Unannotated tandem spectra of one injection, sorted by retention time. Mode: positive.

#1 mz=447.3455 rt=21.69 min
         m/z    intensità
-------------------------
     85.0747           19
     99.0948           14
    125.1177            5
    141.1364           77
    142.0754            2
    149.0642            9
    162.9664            9
    181.0749            4
    267.3338            6
    277.2166            3
    282.3113            4
    289.1331          100
    298.1646            4
    301.3462            3
    306.1126            5
    307.2484           41
    312.3173            3
    321.2654            3
    323.3177            4
    343.0521            4
    347.8590            4
    349.2719            3
    359.2905            3
    372.3194            2
    384.3372           11
    387.0758           14
    389.2072            4
    391.1068            6
    401.3227            6
    402.3206            7
    403.2949            9
    404.4517            5
    415.1787            6
    429.3309           43
    430.2542           10
    431.0757           86

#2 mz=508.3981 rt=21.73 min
         m/z    intensità
-------------------------
    141.0208            1
    167.0014            1
    289.1865            2
    305.1789            3
    307.1599           25
    367.3261           11
    421.3529            2
    443.7836            2
    445.3092          100
    445.9296            4
    447.3547            2
    448.3339            5
    449.4037            2
    463.2941           35
    490.3677           11
    491.4533            2
    508.3924            8

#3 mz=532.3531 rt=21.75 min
         m/z    intensità
-------------------------
    375.2053            2
    431.2239           24
    451.2881            1
    469.3114            2
    473.2745            3
    486.3666            3
    487.2922          100
    488.8013            1
    514.4956            3
    515.3480            4

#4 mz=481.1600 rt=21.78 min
         m/z    intensità
-------------------------
     95.0852            1
     99.0261           21
    100.1118            2
    104.1068            2
    112.9995           11
    117.0367            5
    128.9766            4
    147.0201            2
    159.0196            4
    181.0078            6
    184.0730            3
    211.0180          100
    215.0822           14
    229.0285          100
    271.1435            1
    274.9894           54
    309.0632            1
    369.1642            2
    425.0910            8
    463.1462            3
    481.1565           17

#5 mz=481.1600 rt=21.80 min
         m/z    intensità
-------------------------
    113.0509            2
    180.9463            2
    183.1241            1
    184.1290            3
    211.0149           24
    228.9669           72
    235.1415            1
    253.0643            3
    274.9423          100
    276.2103            2
    286.9488            2
    294.1725            2
    307.3233            1
    309.0847            7
    335.2571            2
    340.3012            1
    349.3307            2
    351.1158            3
    367.3994            2
    369.1187            9
    377.3471            2
    383.3315            3
    387.1768            7
    393.2445            1
    399.4267            2
    418.3409            5
    420.6604            2
    421.3696            7
    423.2799            2
    425.0326          100
    425.9525            2
    435.3400           13
    436.3680            9
    445.3758            3
    463.3283           25
    464.4104            2

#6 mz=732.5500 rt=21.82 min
         m/z    intensità
-------------------------
    183.9960          100
    184.9707            3
    294.9716            1
    311.3042            1
    341.3942            1
    362.3517            2
    395.3531            1
    475.4061            1
    476.2992            3
    477.3957            2
    478.4496            1
    496.4279            1
    506.7386            2
    545.0736            1
    546.6670            2
    547.5150            3
    591.5676            2
    620.2337            1
    634.5287            4
    644.5243            2
    651.4768            2
    656.9340            1
    669.5895            3
    672.5836            1
    673.4237            2
    674.4755            2
    676.4629            3
    686.7926            2
    687.4934            2
    688.5463            2
    696.6965            3
    697.5155            1
    699.6320            1
    700.5304            3
    714.5198           17
    715.5419           13

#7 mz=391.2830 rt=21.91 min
         m/z    intensità
-------------------------
    113.1071           31
    123.1010            1
    148.9721           89
    166.9737           20
    176.9674            1
    195.1157            5
    237.2313            1
    251.0743            2
    261.1081           16
    277.7648            2
    279.1186          100
    280.0170            2
    285.3558            1
    321.2611            1
    327.4030            1
    328.3009            2
    329.3588            1
    332.0942            1
    345.3474            2
    346.2744            2
    349.3582            2
    355.2216            2
    363.4254            1
    373.3175           14
    374.3400            4

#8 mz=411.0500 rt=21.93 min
         m/z    intensità
-------------------------
    216.9782          100
    351.1950            2
    365.3273            1
    366.3351            2
    368.9258            3
    375.3617            1
    379.4184            1
    392.3340            3
    393.2125            8
    394.3130            1

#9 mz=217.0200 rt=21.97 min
         m/z    intensità
-------------------------
     91.0198            2
     95.0656            2
     97.0574            2
    111.0287            7
    115.1078            2
    118.8982            1
    123.1020            5
    128.9985            4
    135.0887            2
    138.0770            2
    143.0758            4
    147.1443           11
    148.9963            6
    149.8997            3
    155.0537           64
    157.1189           70
    158.1636           12
    160.1119            2
    173.1708           72
    173.9979            3
    175.1531           23
    176.0366          100
    181.1320            5
    189.1869            6
    199.0772           68
    200.1036            2

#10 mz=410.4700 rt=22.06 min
         m/z    intensità
-------------------------
    123.0535            3
    125.0194            2
    137.0199            3
    141.0691            2
    177.0378            2
    179.1583            2
    216.9531          100
    217.9417            4
    329.3257            3
    336.2549            3
    347.2411            6
    350.3018            7
    351.1082            3
    352.1873            5
    353.0800            2
    365.2801           12
    368.4466            2
    369.1954            5
    374.2002            4
    375.2287            3
    392.2901           33
    393.1961           16

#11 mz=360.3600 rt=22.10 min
         m/z    intensità
-------------------------
     91.1167            5
    101.0996            4
    119.1266           10
    123.1010            6
    125.0227            4
    135.0552            5
    163.9683            4
    169.0891            7
    181.0582           11
    191.2131            5
    197.1205            5
    223.2596            4
    249.2578            4
    255.1377            4
    261.0782            5
    266.2442            5
    268.2501           25
    269.3250            6
    271.1428            5
    273.2647            4
    276.2378            7
    279.3280           17
    285.2385            5
    286.2091           10
    297.1543           57
    297.9790            6
    300.2123           10
    302.2118            8
    304.1916            6
    315.1658          100
    316.1113            5
    318.0370            5
    319.2539            7
    325.2555            8
    342.2527           38
    343.2822           43

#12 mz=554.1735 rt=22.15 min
         m/z    intensità
-------------------------
    141.0750            3
    167.0319            2
    197.1227            3
    221.0753            3
    223.1154            5
    228.2289            2
    276.3380            2
    295.0783            3
    297.2140            5
    318.2785            2
    327.2233            4
    364.2923            3
    371.0982           50
    413.3199            2
    424.3396            2
    444.4770            2
    450.3994            3
    460.0708            2
    463.4000            2
    464.4477            4
    465.9763            3
    467.4321            2
    491.4806           14
    492.4239            7
    494.5564            3
    496.4993            3
    497.4676            3
    508.6769           14
    509.4851           32
    512.5083            3
    519.1647           19
    533.4317            3
    535.5530           11
    536.5173           36
    537.4651          100
    538.1682            2

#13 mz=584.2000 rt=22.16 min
         m/z    intensità
-------------------------
    223.0056            4
    225.0704            2
    299.1514            1
    355.0894            2
    356.1501            1
    357.0536            6
    371.0662           35
    372.0674           28
    373.0539          100
    373.9080            2
    447.1445            2
    505.0884            1
    520.2421            2
    521.1184           17
    538.3600            2
    539.1465            2

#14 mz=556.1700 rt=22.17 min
         m/z    intensità
-------------------------
    122.8818            5
    172.9909            4
    184.0593            5
    193.0856            5
    201.0974            5
    250.1859            4
    255.1154            6
    281.2419            5
    283.1999            7
    297.0932           10
    311.2982           14
    314.0929            5
    324.3414            5
    371.1205           27
    372.1240            5
    373.3188           39
    381.2408           13
    442.5048            5
    451.2626            6
    474.8416            6
    475.5559            8
    477.3569            4
    483.2736            6
    493.3747           37
    496.4319           16
    498.4043           10
    510.6055           24
    511.4365           30
    512.5255            6
    513.3911           16
    521.1629           13
    537.3960           24
    538.3868          100
    539.3957           40
    547.1247           13
    548.2085            5

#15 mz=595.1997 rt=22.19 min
         m/z    intensità
-------------------------
    184.0335           11
    195.0697            9
    264.9946            8
    317.2432           12
    341.0748            7
    349.3008            7
    355.0851            8
    357.0623            7
    401.2557            6
    407.2848            6
    421.3047            7
    454.3662           22
    457.4286           10
    463.3291            8
    465.5311            7
    477.3775            8
    483.2247            7
    488.1140           11
    497.4744            8
    501.3725            9
    518.8152            7
    521.4695            7
    531.1719           12
    533.3734            8
    535.3807           58
    537.3738           24
    538.7496            7
    539.3550            7
    549.3708           13
    550.3774           10
    552.4010            7
    559.2570           11
    576.5182           30
    577.4291          100
    578.2717           13
    579.0694           12

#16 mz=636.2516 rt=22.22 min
         m/z    intensità
-------------------------
    183.9692           33
    305.2787           10
    306.2798            4
    311.1346            6
    341.2534            4
    353.2283           23
    354.2066            5
    355.0641           12
    371.0246          100
    442.3496            4
    451.4087           17
    490.1643            5
    492.4089            5
    494.4727            5
    495.4801           12
    503.3409            7
    506.3906            5
    519.1826           19
    524.4658           19
    537.3588           11
    561.4485            7
    562.3752            6
    573.1581           10
    575.4313            8
    576.4044           14
    577.4308            8
    578.4697            9
    579.4045           11
    580.3280           10
    591.4789           68
    592.3667            8
    600.0616           10
    617.5786           36
    618.4001           66
    619.3845           23
    627.0963            5

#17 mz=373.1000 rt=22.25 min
         m/z    intensità
-------------------------
     95.0326            1
     95.0846            2
    106.0859            4
    115.9619            2
    138.0225            2
    147.0434            2
    149.0447            5
    151.0403            2
    189.2059            2
    266.9982            3
    268.9961           13
    270.9739            5
    283.0477            8
    283.2630           11
    285.0085           25
    286.0090           14
    287.0058          100
    301.0581            9
    310.2253            2
    341.0361            3
    351.9099            2
    357.0661           19

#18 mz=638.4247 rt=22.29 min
         m/z    intensità
-------------------------
     99.9849            2
    100.0799            2
    100.1118          100
    101.1147            9
    107.1339            2
    138.0415            2
    164.0316            2
    184.0723           11
    285.3078            3
    393.0831            7
    394.0864            5
    415.0297            3
    420.1794            3
    435.3232            2
    510.5216            2
    523.1589            2
    525.1750            8
    526.1816           27
    531.6497            3
    581.2410           10
    582.2435           85
    584.0684            2

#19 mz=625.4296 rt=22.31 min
         m/z    intensità
-------------------------
    184.0846           14
    195.0844            8
    219.1860           85
    221.1339           11
    295.2370           25
    296.2845           11
    301.0733            8
    339.2877           13
    369.2863           12
    370.1198           17
    407.2827            8
    437.2749           10
    439.3240           11
    440.4931           32
    443.9292           12
    475.4610            9
    482.3548           13
    484.4427           23
    489.4615            8
    504.2082            9
    524.2449           16
    526.5200            8
    551.3901            8
    561.4873           15
    562.5256           17
    565.3635           18
    566.5601            9
    567.5286           12
    579.5023            8
    580.5308           23
    581.6018           12
    589.4979            9
    590.3566            9
    606.6880           19
    607.5021          100
    608.3534           49

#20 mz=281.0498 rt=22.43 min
         m/z    intensità
-------------------------
     67.0252            2
    105.0397            3
    111.1434            4
    123.1127            3
    125.0625            4
    135.0887            1
    137.0591            2
    139.1338            2
    153.0739            2
    155.1439            2
    167.9937            1
    168.9850            2
    179.1243            3
    183.1646            3
    189.1199            3
    191.1151            3
    193.1259            2
    197.1991            3
    205.1853            6
    206.1613            3
    207.2051            6
    211.1901            3
    221.0845           32
    222.1279            2
    223.1319            4
    227.0559            2
    235.2065           12
    237.1758            4
    239.0521            4
    239.8357            2
    245.2231           23
    246.2317            3
    253.2057            4
    262.3083            3
    263.1892          100
    264.2018           18

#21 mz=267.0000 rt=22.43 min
         m/z    intensità
-------------------------
     98.9840            1
    109.1012            1
    121.1005            1
    169.0852            1
    236.9471            1
    249.1822            2
    250.9674            1
    251.9705            1
    266.9982          100

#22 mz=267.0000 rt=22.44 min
         m/z    intensità
-------------------------
    109.0773            4
    121.0487            4
    123.1179            6
    127.0100            2
    133.1092            3
    137.0709            4
    151.1711            3
    155.0259            7
    163.1189            2
    167.1523            3
    169.0028           14
    171.1212            3
    179.1982            5
    183.1638            3
    185.1433            3
    190.1295            2
    191.1170            3
    193.0975            6
    195.1643            2
    197.1920            2
    203.1636            4
    207.1626            7
    208.2427            2
    209.1027            6
    211.1097           19
    213.1257            2
    221.2403            8
    223.0531            3
    225.1201            9
    231.1885           14
    235.2093            3
    239.2239           10
    248.2146            9
    249.1080          100
    250.1892            3
    250.9408            3

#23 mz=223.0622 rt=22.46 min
         m/z    intensità
-------------------------
     85.1088            1
    111.1087            2
    135.1023            2
    137.0874            2
    139.1295            1
    147.1475            2
    149.0905            2
    153.0822            2
    163.1135            3
    164.1482            1
    165.0770            2
    167.1119            2
    177.0131           27
    179.1433            2
    181.1027            2
    187.0938            3
    205.0692           21
    206.1580            2
    206.9724          100
    209.1432            3

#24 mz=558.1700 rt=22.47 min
         m/z    intensità
-------------------------
    209.1429            6
    211.1720           10
    243.1786            9
    253.3164            6
    269.1789            7
    283.2341            6
    301.7321           11
    313.2088           25
    314.2040           15
    335.2356            6
    373.3260           13
    411.1686            9
    425.3484           12
    434.4692            9
    435.4173            6
    451.4286           12
    453.3597            6
    459.5493            7
    461.3984            7
    470.4640            8
    473.2084            7
    476.7342           13
    477.4000           23
    483.5227           12
    494.5165           15
    495.4138           53
    500.4394           16
    505.0847           10
    512.3459           18
    513.4117           49
    515.3950           14
    522.9965           20
    539.5430           63
    540.5219          100
    541.4426           81
    549.1071           14

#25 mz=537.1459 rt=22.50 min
         m/z    intensità
-------------------------
     91.9148            3
     92.8951            4
    142.9820            3
    147.0656            4
    149.0443           82
    150.0436           18
    155.0483            4
    167.0549           17
    168.0537            7
    176.9775            3
    184.0712            7
    221.0847           11
    222.0832            7
    223.0633            9
    224.0630            7
    225.0419            5
    254.1668            3
    262.2679            4
    273.7003            4
    281.0504           70
    282.0504           72
    299.0606           97
    300.0614          100
    327.9670            8
    342.0176           14
    344.9741           19
    345.9754           27
    359.0298            9
    360.0273           20
    369.9093            4
    415.0358           23
    416.0353           65
    478.8693            7
    504.1119            4
    509.4923            4

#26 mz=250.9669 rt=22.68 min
         m/z    intensità
-------------------------
     95.0851            1
     98.9842            1
    109.1013            1
    119.9756            1
    121.1003            1
    123.0799            2
    133.1003            1
    135.1162            2
    140.8158            1
    140.8620            1
    147.1164            1
    149.1316            1
    153.0687            2
    177.1257            1
    192.1356            1
    204.1364            2
    207.0246            3
    209.1292            1
    215.1792            2
    223.9747            1
    233.0349            2
    233.1252            1
    233.1430            1
    233.1899            3
    240.9470            3
    241.9875            2
    242.9456            1
    250.9672          100

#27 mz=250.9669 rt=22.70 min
         m/z    intensità
-------------------------
     59.0751            5
    107.0550            2
    113.1059            2
    117.1204           17
    123.0943           20
    135.0589            5
    137.0396            5
    139.1191            7
    146.9975            3
    149.0398            7
    149.8582            3
    151.1242            5
    159.0226            2
    163.0491            7
    164.9492            3
    167.1230            7
    169.1389            3
    172.9521            3
    175.0125           22
    177.2298            7
    179.2286            5
    187.1021            2
    191.1459           20
    191.9581            3
    193.0973           13
    195.0960            5
    204.1726            6
    205.1552           15
    206.9286            9
    209.1533           12
    210.0056            3
    215.1461           22
    222.9834            9
    233.0974          100
    234.1245            4
    240.8841            3

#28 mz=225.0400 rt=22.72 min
         m/z    intensità
-------------------------
     97.1334            6
    105.1298            3
    107.0883            3
    109.1319            3
    111.1119            2
    113.0533            5
    115.1395            2
    123.1363            5
    124.1086            2
    129.0883            1
    133.1120            1
    141.0922            5
    149.0523            1
    151.0635            5
    152.0959            1
    161.1669            4
    163.0203            1
    165.0342            8
    166.0920            2
    167.1036            4
    169.1640            2
    177.9525            1
    179.1525           15
    182.1042            1
    183.0590           26
    183.9414            1
    189.2148           19
    193.0685            1
    197.1609            9
    207.1645           95
    208.2145            3
    209.0352          100
    211.0811            3
    216.7848            3

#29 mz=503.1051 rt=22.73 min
         m/z    intensità
-------------------------
    100.1120            5
    104.9920            3
    106.1117            2
    110.9937            2
    147.0649            4
    149.0443          100
    167.0547           22
    221.0831           16
    225.0402            3
    239.0934            9
    251.0458            5
    281.0501           56
    299.0608           70
    326.9646            9
    327.2250           11
    333.3459            2
    341.0158           11
    344.9749           43
    359.0269           21
    384.1198            2
    407.7935            2
    415.0355           30
    436.9668            2

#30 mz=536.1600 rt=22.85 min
         m/z    intensità
-------------------------
    100.1118            6
    104.1064            2
    147.0654            4
    149.0443           59
    167.0547           14
    184.0727            2
    221.0834           12
    223.0629            9
    225.0417            5
    239.0938            6
    268.9818            1
    281.0023            1
    281.0501           72
    283.0284            2
    299.0607          100
    326.9645            7
    341.0163            9
    344.9749           28
    355.0693            3
    359.0270           14
    415.0353           32

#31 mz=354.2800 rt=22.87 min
         m/z    intensità
-------------------------
    103.0612          100
    163.1612            1
    175.0038           73
    192.1342            2
    266.9849           33
    280.2106            1
    285.0551            3
    294.3197            2
    309.2362            3
    319.3084            1
    336.2624           12
    337.1985           37
    338.9918            2

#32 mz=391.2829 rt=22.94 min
         m/z    intensità
-------------------------
    100.0779            1
    113.0537           30
    148.9757           97
    166.9712           23
    195.0630            1
    233.1673            1
    247.2570            1
    251.1288            2
    261.0789           17
    279.1710          100
    331.3001            2
    333.3121            1
    345.3464            2
    346.1623            6
    373.3091           17
    374.2998            2

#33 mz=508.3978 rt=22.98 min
         m/z    intensità
-------------------------
    141.0561            1
    149.0552            1
    157.0860            1
    167.0120            1
    289.0916            4
    305.1779            2
    307.1354           40
    367.2955            3
    421.2801            2
    443.8410            2
    445.2509          100
    448.3346            2
    463.2434           32
    490.3485           11
    491.2479            3

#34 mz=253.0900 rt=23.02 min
         m/z    intensità
-------------------------
     59.0813           24
     69.0826            2
     83.1052            3
    111.1323            5
    119.0440            1
    123.1040            4
    133.0871            1
    137.0741            4
    138.9803            4
    141.0585            2
    151.1022            6
    155.0738            3
    157.1128            1
    165.1428            3
    168.9736            5
    175.0683            5
    177.1321            4
    179.0476            4
    181.1289            1
    189.1906            1
    191.1145            1
    193.0647           17
    195.0136           38
    197.1367            2
    199.0302            1
    207.2180           16
    208.1216            1
    209.2245            2
    210.9443           71
    211.7599            4
    217.1511           23
    217.8685            1
    223.2429            1
    225.0886            3
    235.1292          100
    236.0696            7

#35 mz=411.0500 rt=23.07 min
         m/z    intensità
-------------------------
    217.0171          100
    327.0766            6
    369.1220            6

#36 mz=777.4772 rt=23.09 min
         m/z    intensità
-------------------------
    121.9935            2
    131.8850            2
    135.0800           14
    149.0952            6
    163.1472            3
    184.0725           32
    185.0754            3
    189.1263            4
    191.1422          100
    201.1260            3
    234.0004            2
    290.9073            2
    318.1465            4
    321.1854            4
    323.1982            7
    345.8624            2
    353.6982            2
    377.2440            2
    405.9591            2
    452.2165            3
    609.2798            2
    661.6605            2
    697.9633            2

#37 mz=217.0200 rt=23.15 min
         m/z    intensità
-------------------------
     89.1167            5
     97.1042            4
    109.0447            3
    110.9944            2
    113.8716            2
    115.0498            5
    117.1410            4
    119.0596            3
    121.1304            2
    122.9929            1
    125.9993            3
    127.1204            5
    128.1095            4
    128.9513            2
    133.0846            6
    140.1631            1
    142.0536            6
    145.0298            1
    147.0720            6
    151.0997            4
    152.1620            1
    155.0949           40
    157.0492          100
    158.1068            7
    159.0986            2
    160.0631            1
    161.0564            8
    172.0910            6
    173.0863           76
    175.9953           44
    189.1760           17
    199.1147           82
    200.1933           12

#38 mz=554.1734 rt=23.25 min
         m/z    intensità
-------------------------
    123.1008            8
    227.1446            6
    255.2448            6
    309.1664            5
    325.1947            8
    327.2358           13
    369.2106            7
    371.2783            8
    379.2893            7
    380.2720            6
    424.2517            7
    437.2240            9
    439.4213            6
    449.4316           10
    455.3160           10
    463.4715            8
    464.5040            6
    465.3588            7
    466.3575            6
    473.3828           24
    491.3846          100
    492.3550            7
    493.4426            6
    494.2815           20
    495.2064            5
    496.3842           20
    507.5387            6
    508.4239           27
    509.3751          100
    510.3499           43
    518.4696           13
    519.3896            7
    524.3531            5
    535.4689           30
    536.4448           60
    537.4214           83

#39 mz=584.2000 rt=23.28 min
         m/z    intensità
-------------------------
    223.0009            2
    225.0396            3
    229.1282            5
    297.0726            3
    301.0573            2
    311.3557           10
    316.1075            3
    355.0867            2
    357.1056            6
    371.1053           41
    372.0876           20
    373.0489          100
    373.9321            2
    425.3159            2
    433.1087            4
    447.1787            4
    449.1568            3
    473.4482            2
    479.1893            2
    482.4539            2
    485.3845            2
    486.2282            3
    503.4934            5
    505.0897            2
    508.2872            2
    520.2058            3
    521.3353           41
    524.3283            4
    526.2054            5
    528.2864            2
    538.7231            7
    539.4674           11
    549.6210            2
    565.5696            4
    566.4677           20
    567.4401           10

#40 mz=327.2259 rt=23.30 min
         m/z    intensità
-------------------------
     88.9718            1
    125.0486            1
    137.0308            2
    164.1197            1
    169.1556            1
    174.9868            9
    177.0695            1
    181.1011            1
    197.1427            2
    215.0863            2
    221.2254            1
    227.1251            1
    239.1386            3
    250.9684          100
    253.2094            7
    261.2538            1
    263.2328            1
    267.2799            8
    271.1589            2
    281.2481            3
    282.2857            1
    284.2767            3
    285.1966            5
    291.1669            4
    295.2487            3
    309.2397           30
    310.2740            5

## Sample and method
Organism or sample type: Mus musculus
Mass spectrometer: LTQ Orbitrap Velos
Sample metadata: time: 2 days; material: lung; method: lipidomics LC-MS/MS positive mode, LTQ Orbitrap Velos
Data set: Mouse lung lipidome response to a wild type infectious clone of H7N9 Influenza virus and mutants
